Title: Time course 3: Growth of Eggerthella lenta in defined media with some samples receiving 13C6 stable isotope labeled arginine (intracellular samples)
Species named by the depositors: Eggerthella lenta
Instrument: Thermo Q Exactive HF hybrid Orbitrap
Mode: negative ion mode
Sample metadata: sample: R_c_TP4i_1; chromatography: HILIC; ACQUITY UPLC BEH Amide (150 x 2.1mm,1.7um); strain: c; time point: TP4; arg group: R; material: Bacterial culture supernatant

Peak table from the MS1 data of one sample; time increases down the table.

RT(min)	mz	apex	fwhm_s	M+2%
10.34	117.0435	9.9e3	10	-
10.37	129.9364	5.8e4	23	-
10.37	146.9606	1.4e4	6	-
10.38	116.0717	8.4e4	37	-
10.38	119.9075	3.0e4	13	-
10.41	129.9758	1.3e5	29	-
10.41	91.0194	5.0e4	5	-
10.41	223.9087	4.2e4	60	-
10.41	146.9982	2.0e4	19	-
10.41	378.9187	1.2e4	48	-
10.42	174.9499	2.3e4	16	-
10.44	101.9414	1.2e4	13	-
10.46	174.9263	8.4e4	48	-
10.46	226.9277	4.6e4	31	-
10.46	165.8945	4.3e4	41	-
10.46	90.9886	4.2e4	7	-
10.46	171.9318	3.9e4	48	-
10.46	146.9612	3.8e4	8	-
10.46	310.9312	3.8e4	48	-
10.46	119.9075	3.2e4	26	-
10.46	192.9001	2.8e4	65	-
10.46	248.9097	2.7e4	39	-
10.46	115.9447	1.8e4	3	-
10.46	147.0002	1.5e4	3	-
10.46	294.9152	1.4e4	21	-
10.46	174.9643	1.1e4	14	-
10.48	116.9213	1.3e5	4	-
10.48	174.9127	2.5e4	8	-
10.48	61.9791	1.9e4	12	-
10.48	378.8681	1.5e4	20	-
10.48	97.9314	1.0e4	75	-
10.50	288.9367	1.6e4	20	-
10.50	208.9171	1.5e4	25	-
10.50	502.8598	1.2e4	21	-
10.51	242.9436	1.0e5	44	-
10.51	335.8913	2.5e4	43	-
10.51	100.9261	2.3e4	70	-
10.51	146.9330	1.7e4	30	-
10.51	434.8721	1.7e4	21	-
10.51	164.8976	1.6e4	29	-
10.51	243.9179	1.1e4	26	-
10.53	304.9144	1.0e5	24	-
10.53	320.8865	7.7e4	42	-
10.53	191.9464	5.7e4	44	-
10.53	372.9018	4.8e4	24	-
10.53	146.9614	4.5e4	9	-
10.53	388.8743	2.9e4	55	41
10.53	246.8866	2.2e4	33	-
10.53	164.9272	2.1e4	36	-
10.53	440.8893	2.1e4	23	-
10.53	321.9046	2.0e4	24	-
10.53	450.8448	1.8e4	18	-
10.53	130.9662	1.1e4	29	-
10.54	129.9364	8.4e4	35	-
10.54	98.0248	7.8e4	19	-
10.54	91.0193	4.6e4	10	-
10.54	325.8625	2.1e4	38	-
10.54	322.8870	2.1e4	31	-
10.54	310.8800	1.8e4	22	-
10.54	316.8972	1.4e4	38	-
10.54	389.8919	1.3e4	20	-
10.54	326.8527	1.2e4	38	-
10.54	130.9366	1.2e4	9	-
10.55	163.8975	1.3e5	45	-
10.55	208.9364	1.5e4	29	-
10.55	212.1310	1.5e4	11	-
10.55	117.0421	1.4e4	21	-
10.55	121.9046	1.1e4	28	-
10.55	116.0579	1.0e4	28	-
10.57	178.9491	4.3e4	30	-
10.57	90.9886	3.4e4	5	-
10.58	174.9998	2.1e4	25	-
10.58	173.9680	1.1e4	24	-
10.59	116.9210	1.0e5	29	-
10.62	175.9246	2.1e4	45	-
10.62	394.8402	1.3e4	23	-
10.63	90.9875	4.8e4	8	-
10.63	174.9147	2.3e4	14	-
10.63	146.9338	2.1e4	10	-
10.63	259.9338	1.9e4	43	-
10.63	116.9054	1.4e4	16	-
10.63	212.0201	1.4e4	36	-
10.63	174.9297	1.3e4	45	-
10.63	173.8852	1.1e4	31	-
10.63	146.9726	1.0e4	5	-
10.66	146.9614	4.0e4	16	-
10.66	518.8325	1.1e4	24	-
10.67	174.9489	1.0e4	9	-
10.67	327.8595	1.0e4	46	-
10.69	132.8679	1.1e5	5	-
10.70	277.8768	2.7e4	56	-
10.70	337.8771	1.5e4	39	-
10.70	174.9650	1.1e4	24	-
10.70	194.8974	1.0e4	21	-
10.71	212.1339	1.3e4	14	-
10.71	115.9439	1.3e4	18	-
10.72	91.0201	4.5e4	5	-
10.72	115.8985	1.2e4	21	-
10.74	146.9999	2.0e4	10	-
10.74	146.9344	1.5e4	9	-
10.75	268.8686	1.0e4	16	-
10.79	132.8679	1.3e5	6	-
10.79	466.8172	1.2e4	44	-
10.80	115.9226	1.1e4	6	-
10.82	91.0193	4.7e4	10	-
10.82	146.9618	2.5e4	7	-
10.82	61.9973	2.0e4	19	-
10.82	146.9720	1.4e4	9	-
10.82	117.0429	1.3e4	19	-
10.82	116.9521	1.3e4	19	-
10.82	113.0078	1.1e4	19	-
10.83	116.0717	9.1e4	31	-
10.83	158.9392	1.3e4	45	-
10.86	118.0510	9.4e4	9	-
10.86	116.0123	9.8e3	20	-
10.88	117.0212	1.3e4	20	-
10.89	174.9967	1.1e4	10	-
10.89	116.0372	9.9e3	20	-
10.92	212.0173	1.4e4	40	-
10.93	257.9138	1.7e4	35	-
10.93	174.9129	1.4e4	17	-
10.93	199.8994	1.3e4	75	-
10.95	111.0200	1.3e5	41	-
10.95	129.9758	1.2e5	9	-
10.95	285.9087	6.3e4	55	-
10.95	90.9884	4.2e4	15	-
10.97	112.9635	1.2e4	28	-
11.01	202.9291	5.4e4	70	-
11.01	116.9969	1.2e4	22	-
11.01	117.0436	1.1e4	8	-
11.01	116.0372	1.0e4	20	-
11.03	98.0248	7.6e4	23	-
11.03	113.0078	1.2e4	22	-
11.03	116.9518	1.2e4	25	-
11.04	117.0215	1.2e4	8	-
11.11	146.9994	2.2e4	30	-
11.11	116.0582	1.0e4	55	-
11.15	129.9758	1.1e5	6	-
11.19	146.9612	1.5e4	10	-
11.19	146.9619	1.4e4	10	-
11.24	129.0558	1.0e5	96	-
11.24	116.0717	8.3e4	3	-
11.28	146.9722	1.4e4	29	-
11.32	100.9336	6.9e4	4	-
11.32	91.0193	4.5e4	13	-
11.36	116.0717	8.8e4	14	-
11.37	129.9758	1.2e5	4	-
11.40	91.0201	4.3e4	13	-
11.40	146.9979	2.0e4	13	-
11.40	113.0078	1.2e4	26	-
11.46	117.0213	1.1e4	9	-
11.48	118.0510	9.3e4	33	-
11.49	146.9688	1.5e4	9	-
11.53	91.0073	1.6e4	15	-
11.56	116.9970	1.1e4	17	-
11.58	90.9886	3.9e4	16	-
11.58	61.9798	2.0e4	16	-
11.59	100.9049	1.1e4	5	-
11.61	118.0510	9.7e4	14	-
11.66	129.9758	1.2e5	21	-
11.66	96.9602	5.9e4	55	-
11.66	61.9972	2.4e4	17	-
11.66	146.9990	2.3e4	13	-
11.66	212.1329	1.4e4	50	-
11.66	100.9052	1.3e4	4	-
11.66	113.0077	1.3e4	24	-
11.69	179.9812	2.2e4	30	-
11.70	152.9786	5.9e4	29	-
11.70	257.9548	1.9e4	22	-
11.70	180.9822	9.7e3	19	-
11.73	98.0248	8.9e4	41	-
11.73	207.9762	2.4e4	36	-
11.73	222.9849	9.8e3	21	-
11.74	146.9997	1.9e4	5	-
11.74	150.9829	1.6e4	28	-
11.75	146.9688	1.8e4	3	-
11.79	61.9792	2.7e4	15	-
11.79	257.9589	1.3e4	8	-
11.83	112.9881	1.1e4	3	-
11.86	112.9644	1.2e4	5	-
